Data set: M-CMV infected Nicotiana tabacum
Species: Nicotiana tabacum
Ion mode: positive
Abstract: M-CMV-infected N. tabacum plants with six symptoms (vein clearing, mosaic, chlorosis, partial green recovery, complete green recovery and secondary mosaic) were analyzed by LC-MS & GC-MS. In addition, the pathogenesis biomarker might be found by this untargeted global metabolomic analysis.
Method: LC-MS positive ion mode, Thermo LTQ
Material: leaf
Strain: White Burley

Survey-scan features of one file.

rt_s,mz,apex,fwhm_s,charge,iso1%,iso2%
34,433.8,2.1e4,3,-,-,-
34,557.1,2.1e4,5,-,-,-
34,703.2,1.9e4,2,-,-,-
34,561.0,1.9e4,3,-,-,-
34,495.7,1.7e4,4,-,-,-
34,656.2,1.7e4,5,-,-,-
34,400.5,1.6e4,2,-,-,-
34,825.8,1.6e4,9,-,-,-
34,174.1,1.4e4,7,-,-,-
34,729.8,1.4e4,2,1,65,-
34,725.8,1.4e4,8,-,-,-
34,87.0,1.3e4,5,-,-,-
34,497.9,1.2e4,4,-,-,-
34,810.7,1.2e4,7,-,-,-
34,782.0,1.2e4,6,-,-,-
34,272.3,1.2e4,2,-,-,-
34,785.7,1.1e4,3,-,-,-
34,463.1,1.1e4,4,-,-,-
34,809.8,1.1e4,6,-,-,-
34,717.0,1.1e4,6,-,-,-
34,924.1,1.0e4,4,-,-,-
34,177.0,5.8e4,4,-,-,-
34,347.8,2.6e4,2,-,-,-
34,516.2,2.5e4,3,-,-,-
34,647.2,2.4e4,4,-,-,-
34,266.8,2.2e4,5,-,-,-
34,805.5,2.2e4,2,-,-,-
34,574.1,2.0e4,6,-,-,-
34,752.7,2.0e4,3,-,-,-
34,494.5,1.9e4,2,-,-,-
34,528.8,1.9e4,4,-,-,-
34,254.0,1.8e4,6,-,-,-
34,448.1,1.7e4,1,-,-,-
34,556.3,1.7e4,3,-,-,-
34,332.9,1.5e4,4,-,-,-
34,505.5,1.4e4,4,-,-,-
34,681.3,1.4e4,3,-,-,-
34,963.6,1.3e4,4,-,-,-
34,638.9,1.3e4,3,-,-,-
34,659.9,1.3e4,2,-,-,-
